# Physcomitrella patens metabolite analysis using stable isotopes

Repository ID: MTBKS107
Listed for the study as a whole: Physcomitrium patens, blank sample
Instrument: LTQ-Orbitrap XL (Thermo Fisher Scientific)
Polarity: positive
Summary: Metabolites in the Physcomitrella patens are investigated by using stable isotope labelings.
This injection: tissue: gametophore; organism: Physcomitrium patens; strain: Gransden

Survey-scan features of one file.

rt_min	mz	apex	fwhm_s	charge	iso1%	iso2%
6.45	522.203	1.9e6	8	1	19	3
6.45	316.124	2.0e5	8	-	-	-
6.45	209.139	1.6e5	10	2	22	-
6.45	780.289	1.5e5	6	-	-	-
6.49	519.178	4.7e5	10	1	14	-
6.49	864.320	3.6e5	8	1	31	-
6.49	441.101	2.4e5	8	-	-	-
6.49	278.047	2.0e5	6	-	-	-
6.49	134.081	2.0e5	8	-	-	-
6.49	555.087	1.7e5	6	-	-	-
6.49	476.198	1.5e5	6	-	-	-
6.52	276.119	7.0e6	8	1	11	1
6.52	159.051	2.6e6	8	1	4	-
6.52	286.092	1.7e6	10	1	13	-
6.52	618.236	1.6e6	8	1	24	5
6.52	339.115	1.3e6	8	1	10	-
6.52	321.104	5.1e5	8	-	-	-
6.52	501.168	4.9e5	8	1	14	-
6.52	163.060	4.6e5	6	1	14	-
6.52	783.217	4.5e5	20	1	30	8
6.52	960.352	4.3e5	8	1	46	-
6.52	381.079	3.1e5	17	1	16	8
6.52	843.284	3.1e5	10	1	33	-
6.52	116.071	3.0e5	8	-	-	-
6.52	449.105	2.1e5	8	-	-	-
6.52	791.222	1.6e5	6	-	-	-
6.55	360.150	1.4e7	17	1	13	2
6.55	388.181	1.1e6	9	1	15	-
6.55	1185.401	6.5e5	8	1	42	17
6.55	145.050	5.2e5	8	1	7	-
6.55	1114.893	4.9e5	8	2	86	-
6.55	161.092	4.6e5	9	-	-	-
6.55	1106.379	3.1e5	8	2	93	-
6.55	259.081	1.8e5	13	-	-	-
6.58	325.113	4.9e6	11	1	13	1
6.58	702.266	4.0e6	15	1	27	7
6.58	343.123	3.0e6	15	1	14	2
6.58	1044.383	2.6e6	11	1	39	14
6.58	685.240	1.9e6	11	1	26	7
6.58	523.187	1.0e6	11	1	18	3
6.58	163.060	8.7e5	8	1	7	-
6.58	505.177	7.3e5	13	1	19	4
6.58	289.092	6.3e5	11	1	14	-
6.58	1386.501	5.0e5	9	1	54	19
6.58	1027.357	4.4e5	7	1	39	10
6.58	361.134	4.2e5	11	1	13	-
6.58	127.039	3.6e5	11	1	7	-
6.58	712.200	3.1e5	13	2	64	-
6.58	883.258	2.6e5	11	2	75	-
6.58	487.166	2.4e5	9	1	20	-
6.58	307.102	2.0e5	15	1	13	-
6.58	847.293	2.0e5	9	1	34	-
6.58	1054.316	1.7e5	9	2	67	-
6.61	213.090	9.9e5	6	1	9	7
6.61	354.108	4.5e5	10	1	10	-
6.61	541.142	4.2e5	17	2	44	-
6.64	196.064	9.5e6	8	1	6	4
6.64	555.207	3.8e6	10	1	19	4
6.64	391.120	3.8e6	8	1	12	8
6.64	897.323	2.2e6	8	1	33	6
6.64	241.122	2.1e6	10	1	8	4
6.64	538.180	7.2e5	10	1	21	4
6.64	376.127	6.4e5	8	1	13	-
6.64	1239.441	4.0e5	8	1	53	13
6.64	219.538	3.3e5	15	2	20	-
6.64	286.113	2.3e5	17	1	11	-
6.64	809.728	1.9e5	10	2	54	-
6.64	358.117	1.9e5	8	-	-	-
6.64	980.787	1.7e5	8	2	65	-
6.67	370.083	4.7e5	22	2	26	-
6.67	467.612	3.1e5	8	2	31	-
6.67	738.152	2.4e5	20	1	35	8
6.67	296.553	2.4e5	10	2	19	-
6.67	638.670	2.2e5	10	2	51	-
6.74	279.048	1.5e5	16	-	-	-
6.78	391.146	1.0e6	13	1	17	2
6.78	204.087	2.1e5	10	-	-	-
6.78	205.118	1.7e5	16	-	-	-
6.78	733.262	1.6e5	8	1	27	-
6.78	263.087	1.6e5	13	1	9	-
6.81	864.320	1.9e5	13	1	34	10
6.85	522.203	9.6e5	11	1	20	4
6.92	236.149	3.6e5	11	-	-	-
6.92	232.980	2.4e5	19	-	-	-
6.92	141.959	2.1e5	21	-	-	-
6.96	374.166	2.5e5	9	1	13	-
6.96	684.256	1.8e5	11	1	25	-
7.00	230.096	5.7e5	8	1	14	85
7.00	296.134	3.1e5	8	-	-	-
7.00	231.613	2.0e5	8	-	-	-
7.00	237.006	1.7e5	6	-	-	-
7.03	101.060	9.6e5	7	1	4	-
7.03	137.081	6.5e5	10	1	4	-
7.03	217.106	4.5e5	8	2	20	-
7.03	206.102	3.4e5	8	-	-	-
7.03	433.204	1.8e5	8	-	-	-
7.06	356.119	9.3e6	7	1	12	2
7.06	177.039	6.3e6	7	1	6	1
7.06	256.082	5.4e6	7	1	12	1
7.06	339.092	4.4e6	7	1	14	2
